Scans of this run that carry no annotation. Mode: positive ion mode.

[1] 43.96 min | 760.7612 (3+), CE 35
397.355 3
478.426 3
496.332 6
602.116 2
727.354 4
819.708 2
893.288 100
942.764 35
992.318 18
1003.580 2
1041.514 4
1042.151 6
1909.499 4
1965.546 4
1995.587 6

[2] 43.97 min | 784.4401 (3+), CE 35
397.186 4
478.375 3
496.288 7
619.658 2
928.779 100
978.329 24
1027.740 16
1077.369 7
1953.049 2
1988.280 2
1990.045 7

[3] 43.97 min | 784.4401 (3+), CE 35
397.245 7
478.449 7
496.309 16
497.305 5
619.598 3
652.823 3
766.149 3
928.532 96
929.176 100
929.796 41
978.058 21
978.797 37
1027.953 23
1028.740 10
1077.314 8
1078.123 7
1902.304 4
1984.538 21

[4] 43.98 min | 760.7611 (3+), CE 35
397.283 3
478.372 4
496.289 7
727.323 2
819.702 3
844.572 3
893.247 100
942.729 26
992.314 20
1003.283 3
1041.853 10
1078.813 3
1202.621 3
1754.157 11
1921.172 5
1981.380 6
1989.373 2
1997.848 7

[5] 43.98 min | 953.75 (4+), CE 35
884.794 29
885.761 9
912.511 5
922.914 5
923.689 100
929.632 6
993.869 10
994.938 6
1004.055 8
1025.514 6
1032.850 28
1033.517 13
1042.635 13
1043.584 8
1070.770 30
1115.230 5
1385.559 5
1968.074 16

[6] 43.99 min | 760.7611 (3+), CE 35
397.130 4
478.421 3
496.266 8
602.065 3
727.556 3
893.300 100
894.189 29
942.830 35
943.744 8
992.344 18
993.281 6
1041.841 9
1042.712 3
1933.405 10
1961.105 6
1975.187 4
1982.385 4
1997.629 3

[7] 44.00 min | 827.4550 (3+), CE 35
508.237 8
526.318 3
607.318 13
608.432 3
625.403 5
750.988 48
815.617 5
928.790 100
978.325 34
1027.795 14
1125.956 3
1975.730 2
1982.968 2
1990.555 7

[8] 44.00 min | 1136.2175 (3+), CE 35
941.047 18
1053.361 11
1081.637 42
1109.421 16
1241.029 14
1254.417 29
1405.053 13
1441.676 19
1446.759 12
1478.651 13
1589.787 12
1908.155 100
1911.688 18
1932.400 78
1943.018 12
1948.712 14
1979.242 11
1999.287 16

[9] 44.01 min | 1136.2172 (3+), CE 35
1048.732 24
1082.410 26
1106.486 24
1109.466 56
1110.482 41
1118.305 35
1441.820 25
1581.079 20
1589.909 25
1898.779 20
1920.297 100
1921.461 84
1934.264 37
1952.061 80
1954.742 39
1980.290 25
1986.294 45
1988.277 24

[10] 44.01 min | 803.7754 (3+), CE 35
508.339 9
607.323 17
625.393 6
727.310 60
728.502 2
792.016 6
893.282 100
942.788 36
992.275 16
1090.456 5
1935.692 6
1964.819 7
1982.847 2
1987.598 2
1992.435 22

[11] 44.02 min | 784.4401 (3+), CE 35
397.231 2
478.353 3
496.357 6
619.683 3
755.151 3
880.025 2
928.792 100
978.235 27
978.862 2
1027.727 16
1077.178 3
1851.899 2
1901.736 2
1921.590 3
1952.510 4
1971.223 2
1994.641 4

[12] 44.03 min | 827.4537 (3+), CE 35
409.115 2
508.220 7
526.299 2
607.297 14
625.480 7
750.984 47
751.968 2
815.477 6
928.755 100
978.322 37
1027.717 16
1975.037 7
1987.185 19

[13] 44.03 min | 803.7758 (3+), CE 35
409.230 2
508.297 10
526.281 2
607.270 16
625.398 6
727.289 65
728.287 4
729.296 2
792.006 7
893.274 100
942.753 45
992.039 12
992.645 6
1090.293 5
1974.680 4

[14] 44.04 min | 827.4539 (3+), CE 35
409.207 2
508.251 7
509.250 2
526.295 2
607.311 12
608.321 3
625.368 5
750.598 3
751.224 55
815.738 6
928.896 100
978.401 33
979.218 4
1027.763 12
1028.635 2
1949.808 3

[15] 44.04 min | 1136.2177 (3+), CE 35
1048.964 12
1054.235 18
1081.486 43
1217.076 12
1227.099 12
1356.796 16
1580.864 20
1589.782 28
1590.728 13
1853.063 12
1858.910 17
1915.204 21
1916.500 24
1924.768 37
1958.876 100
1990.700 21
1995.882 22
1999.859 15

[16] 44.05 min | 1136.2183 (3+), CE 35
1053.330 6
1109.827 5
1441.080 5
1840.608 6
1880.041 6
1885.060 5
1890.192 11
1900.577 13
1925.341 5
1933.059 5
1936.155 6
1964.263 14
1966.282 5
1975.576 22
1987.210 54
1991.730 100
1992.524 13
1997.415 65

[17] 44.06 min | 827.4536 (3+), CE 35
409.186 2
508.294 5
607.280 11
625.441 7
750.967 45
751.756 3
815.631 6
928.799 100
978.325 34
1027.760 19
1125.979 3

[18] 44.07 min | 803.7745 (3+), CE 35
409.146 3
480.131 2
508.243 10
607.283 16
625.403 4
727.275 66
728.131 4
792.131 7
893.255 100
942.770 45
992.289 21
1090.060 2
1090.715 4
1763.448 3
1859.334 3
1918.324 11
1987.841 2
1989.064 2

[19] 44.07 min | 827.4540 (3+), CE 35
508.269 14
526.335 4
607.311 22
608.456 4
625.350 8
751.120 88
752.088 3
815.791 9
928.628 100
929.287 91
978.388 45
979.239 7
1027.850 21
1028.630 4
1125.922 4
1927.505 5
1937.600 3
1984.932 8

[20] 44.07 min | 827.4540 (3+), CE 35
409.121 2
508.270 7
526.326 2
607.303 14
625.459 5
750.875 41
751.946 2
815.521 5
928.594 100
978.134 26
1027.552 11
1125.740 4
1953.536 3
1979.276 2
1989.219 11

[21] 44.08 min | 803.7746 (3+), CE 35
409.178 2
508.284 13
607.367 16
625.456 6
727.140 68
791.810 6
893.052 100
893.704 6
942.573 42
992.078 18
1090.123 5
1909.384 4
1921.312 5
1926.035 9
1992.975 8

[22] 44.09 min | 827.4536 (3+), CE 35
409.025 4
508.262 15
526.278 5
607.340 27
608.278 5
625.435 11
751.129 100
816.068 9
928.590 96
929.220 100
978.429 65
979.273 7
1027.807 25
1028.653 4
1126.012 6
1981.889 6
1994.645 14
1998.982 8

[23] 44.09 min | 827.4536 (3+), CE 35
508.248 9
526.333 2
607.381 14
625.543 5
750.894 42
815.537 4
928.626 100
978.131 29
1027.561 13
1125.716 4
1991.474 4

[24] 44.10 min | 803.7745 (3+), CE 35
409.154 3
508.283 12
526.510 3
607.356 15
625.378 5
727.152 58
727.810 3
791.840 8
893.067 100
893.680 6
942.546 35
992.041 21
1090.103 5
1918.697 2
1925.860 3

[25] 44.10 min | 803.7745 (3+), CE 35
508.221 9
526.383 3
607.253 16
608.378 3
625.377 4
727.397 68
791.989 4
893.325 100
894.137 16
942.756 31
943.631 7
992.379 18
1090.362 3
1936.929 27
1954.814 13
1973.739 4
1981.255 3
1989.794 43

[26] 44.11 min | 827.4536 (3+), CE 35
409.238 2
508.205 10
509.318 3
526.328 2
607.284 15
608.352 5
625.464 8
751.300 64
815.817 7
928.848 100
929.729 24
978.352 32
979.239 8
1027.621 7
1028.294 11
1125.876 4

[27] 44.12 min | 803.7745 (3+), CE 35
508.306 11
526.339 3
607.360 14
625.590 6
727.164 64
791.934 9
893.119 100
942.569 40
992.084 15
1090.111 3
1897.497 4
1905.190 3
1925.856 5
1944.585 3
1965.641 5
1978.117 12
1979.014 3
1994.541 3

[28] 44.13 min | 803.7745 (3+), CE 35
409.198 3
508.187 13
607.271 24
608.285 6
625.365 6
727.433 100
728.437 5
792.213 12
893.103 77
893.726 91
942.857 52
943.720 5
992.015 13
992.743 12
1090.259 5
1969.443 9
1995.094 6
1999.307 5

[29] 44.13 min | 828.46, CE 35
409.136 3
480.275 2
508.222 17
509.340 3
526.291 3
607.327 21
608.280 9
625.446 12
626.561 2
750.548 2
751.220 100
752.850 4
815.681 12

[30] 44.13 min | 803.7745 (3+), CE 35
409.092 4
508.173 11
509.247 4
607.271 23
608.343 6
625.407 8
727.526 100
792.092 15
792.944 3
893.035 63
893.859 100
942.808 51
943.707 16
992.296 19
993.099 6
1090.339 5
1980.462 8
1995.530 7

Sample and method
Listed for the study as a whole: food metagenome, blank sample
Instrument: LTQ-FT (Thermo Fisher Scientific)
Sample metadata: food: Pork hum; organism: food metagenome
Dataset: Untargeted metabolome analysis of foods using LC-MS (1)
